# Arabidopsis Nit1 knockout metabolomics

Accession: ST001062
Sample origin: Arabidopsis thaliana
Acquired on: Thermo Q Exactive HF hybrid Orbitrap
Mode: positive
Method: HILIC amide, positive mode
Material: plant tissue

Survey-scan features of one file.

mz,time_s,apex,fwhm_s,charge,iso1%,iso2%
139.084,363,8.2e5,3,-,-,-
233.112,363,5.9e5,6,-,-,-
141.087,363,1.7e6,4,-,-,-
232.120,363,1.1e6,11,-,-,-
77.039,363,5.7e5,2,-,-,-
88.076,364,4.0e6,5,-,-,-
703.149,364,3.4e6,6,1,35,-
279.134,364,3.0e6,5,1,14,-
407.068,364,1.0e6,5,-,-,-
391.094,364,7.4e5,5,1,35,-
214.102,364,7.3e5,6,-,-,-
237.112,364,4.7e6,6,1,16,-
471.271,364,2.9e6,3,1,32,6
502.192,364,1.7e6,3,1,18,-
340.161,364,9.3e5,3,-,-,-
367.169,364,6.7e5,4,1,25,-
156.113,365,4.7e6,4,1,8,-
507.148,365,2.6e6,3,1,29,-
523.122,365,2.0e6,3,1,26,-
213.135,365,8.7e5,2,-,-,-
325.103,365,7.9e5,3,-,-,-
238.108,365,6.9e5,4,-,-,-
160.133,365,1.1e6,2,-,-,-
595.166,365,8.6e5,6,1,30,-
400.147,365,6.1e5,3,-,-,-
516.180,366,2.4e6,2,1,29,4
148.061,366,1.7e6,6,-,-,-
355.079,366,9.4e5,2,-,-,-
334.150,366,9.3e5,3,1,12,-
719.123,366,1.7e6,6,1,36,15
339.106,366,1.1e6,2,1,11,-
385.125,366,8.0e5,6,-,-,-
378.130,366,7.2e5,3,1,13,-
170.093,367,2.0e6,3,1,7,-
60.056,367,2.0e6,2,-,-,-
356.134,367,1.7e6,2,-,-,-
214.080,367,6.7e5,5,-,-,-
277.119,367,6.2e5,2,-,-,-
340.143,367,5.4e5,3,-,-,-
84.045,368,1.0e6,28,-,-,-
74.097,368,9.3e5,20,-,-,-
487.193,368,9.2e5,2,1,23,-
400.135,368,1.7e6,4,1,20,-
118.098,368,8.9e5,2,-,-,-
306.145,368,7.6e5,2,1,16,-
445.179,369,7.0e5,2,-,-,-
265.177,369,6.6e5,20,1,17,-
88.076,369,3.9e6,2,-,-,-
102.128,369,1.7e6,6,-,-,-
61.059,369,1.0e6,3,-,-,-
61.053,369,1.0e6,3,-,-,-
388.121,370,2.5e6,2,1,16,7
561.219,370,1.2e6,4,1,32,-
328.137,370,8.6e5,3,1,12,-
214.100,370,7.0e5,4,-,-,-
329.073,371,8.6e5,3,1,12,-
137.046,371,8.6e5,3,-,-,-
472.161,371,6.0e5,5,1,27,7
502.171,371,5.7e5,5,1,29,-
540.127,371,9.9e5,3,1,34,11
524.153,371,5.9e5,3,1,25,-
136.076,372,8.4e5,2,-,-,-
355.096,372,1.4e6,3,1,17,-
156.113,373,2.2e6,3,-,-,-
372.129,373,2.1e6,4,1,17,-
339.106,373,8.8e5,2,1,13,-
355.079,373,5.8e5,2,-,-,-
374.145,373,3.0e6,3,1,17,3
395.074,373,2.4e6,3,1,19,6
388.161,373,1.9e6,3,1,16,4
379.100,373,9.3e5,3,1,19,-
92.037,373,7.9e5,5,-,-,-
495.184,373,6.8e5,2,1,29,-
245.132,373,5.6e5,4,1,13,-
270.155,374,3.3e6,3,1,11,-
418.229,374,2.1e6,3,1,18,-
378.059,374,5.7e5,2,-,-,-
405.152,374,5.4e5,3,-,-,-
196.064,375,2.6e6,4,1,8,6
234.020,375,1.9e6,3,-,-,-
240.101,375,1.3e6,3,1,7,-
261.095,375,4.6e6,3,1,9,-
88.076,375,4.1e6,3,-,-,-
277.069,375,3.2e6,3,1,10,6
256.139,375,3.1e6,3,1,9,-
239.113,375,1.7e6,3,1,11,16
284.171,375,1.3e6,3,1,10,-
84.044,375,9.2e5,5,-,-,-
352.161,375,8.4e5,4,-,-,-
373.090,375,6.3e5,3,-,-,-
156.113,376,2.2e6,4,-,-,-
306.145,376,6.6e5,2,-,-,-
118.065,377,1.9e6,10,-,-,-
559.143,377,1.5e6,3,1,31,-
575.117,377,1.0e6,3,1,30,13
554.187,377,7.8e5,3,1,22,-
339.071,377,7.1e5,3,-,-,-
179.070,377,6.5e5,3,1,11,-
310.165,377,1.3e6,3,2,41,-
487.124,377,8.0e5,3,1,19,-
60.056,377,6.9e5,3,-,-,-
405.116,377,6.4e5,3,-,-,-
428.177,378,1.1e6,2,-,-,-
473.202,379,6.1e5,3,1,22,-
150.055,379,4.0e6,3,1,9,-
163.133,379,2.2e6,11,-,-,-
326.127,379,1.6e6,6,1,16,-
371.185,379,1.2e6,3,1,6,6
348.109,379,1.1e6,3,1,11,-
84.044,379,8.4e5,3,-,-,-
364.083,379,6.5e5,5,1,16,13
164.128,380,2.2e6,4,1,9,-
357.169,380,8.1e5,3,1,11,-
351.088,380,6.9e5,3,1,17,-
164.074,380,5.4e5,6,-,-,-
146.064,380,4.5e6,4,-,-,-
151.079,380,1.9e6,3,1,8,4
292.129,380,9.4e5,3,-,-,-
192.105,380,5.4e5,2,-,-,-
88.076,381,4.4e6,5,-,-,-
313.132,381,1.5e6,3,1,12,7
308.113,381,1.1e6,2,1,16,-
517.203,381,1.0e6,2,1,21,-
358.189,381,8.4e5,3,1,17,-
335.114,381,6.7e5,3,1,18,-
538.133,381,5.4e5,3,1,24,-
492.148,381,3.6e6,2,1,26,4
249.127,381,2.6e6,2,1,11,-
205.101,381,1.8e6,2,1,8,-
515.224,381,8.6e5,2,1,23,-
118.086,382,2.4e6,19,-,-,-
146.165,382,2.0e6,4,-,-,-
156.113,382,1.5e6,10,-,-,-
152.057,382,8.8e5,2,-,-,-
231.134,382,6.3e5,3,-,-,-
210.113,382,5.6e5,2,-,-,-
511.158,383,8.4e5,3,1,23,-
207.138,383,7.1e5,3,1,18,-
495.184,383,6.7e5,3,1,27,-
473.202,383,6.0e5,3,1,27,-
379.158,383,5.1e6,2,1,14,3
145.080,383,4.3e6,3,-,-,-
395.132,383,2.7e6,2,1,16,7
402.234,383,4.6e6,2,1,18,3
619.277,383,2.5e6,4,1,39,8
195.123,383,1.8e6,3,1,10,-
657.232,383,5.6e5,4,1,32,14
378.206,384,1.2e6,3,1,20,-
362.085,384,5.5e5,3,-,-,-
310.165,384,3.6e6,2,2,42,-
150.113,384,3.5e6,3,1,7,-
74.097,385,1.8e6,2,-,-,-
352.161,385,2.1e6,3,1,16,-
373.090,385,1.6e6,2,1,17,-
357.116,385,9.1e5,3,-,-,-
380.192,385,6.3e5,3,1,16,-
385.107,385,6.2e5,3,1,16,13
145.080,386,4.1e6,13,-,-,-
118.086,386,2.5e6,6,-,-,-
398.203,386,7.0e5,2,-,-,-
361.090,387,3.1e6,3,1,14,5
353.135,387,2.7e6,2,1,17,-
345.116,387,2.5e6,3,1,14,-
368.192,387,1.6e6,2,1,16,-
102.128,387,1.4e6,4,-,-,-
84.045,387,9.6e5,6,1,6,-
502.171,387,8.0e5,3,1,29,-
391.091,387,6.0e5,2,-,-,-
214.102,387,6.4e5,10,-,-,-
358.150,388,2.1e6,4,1,19,-
379.079,388,1.4e6,4,1,20,6
333.156,388,2.9e6,2,1,15,-
443.160,388,1.0e6,2,1,19,-
386.181,388,1.0e6,4,1,19,-
363.105,388,7.6e5,4,-,-,-
74.097,389,2.2e6,4,-,-,-
231.171,389,1.4e6,3,1,12,-
465.097,389,5.2e6,2,1,23,3
233.186,390,7.3e5,18,-,-,-
146.064,390,4.8e6,8,-,-,-
351.105,391,3.7e6,3,1,15,7
163.133,391,2.1e6,23,-,-,-
151.097,391,1.9e6,3,1,7,-
313.150,391,1.3e6,3,1,15,-
88.076,392,4.8e6,8,-,-,-
146.165,392,4.7e6,9,1,7,-
290.198,392,4.2e6,2,1,14,-
84.044,392,9.3e5,15,-,-,-
129.139,392,7.2e5,6,1,5,-
249.087,393,9.0e5,2,1,10,-
309.058,393,7.9e5,2,-,-,-
181.053,393,7.2e5,5,1,5,-
398.192,393,1.9e6,2,1,19,-
353.135,393,4.9e6,3,1,18,3
90.091,393,8.5e5,3,-,-,-
700.282,394,1.5e6,3,1,35,-
160.076,394,9.4e5,2,1,11,-
138.128,394,3.6e6,3,1,11,-
136.112,394,3.1e6,2,1,10,-
185.123,394,3.0e6,3,1,11,6
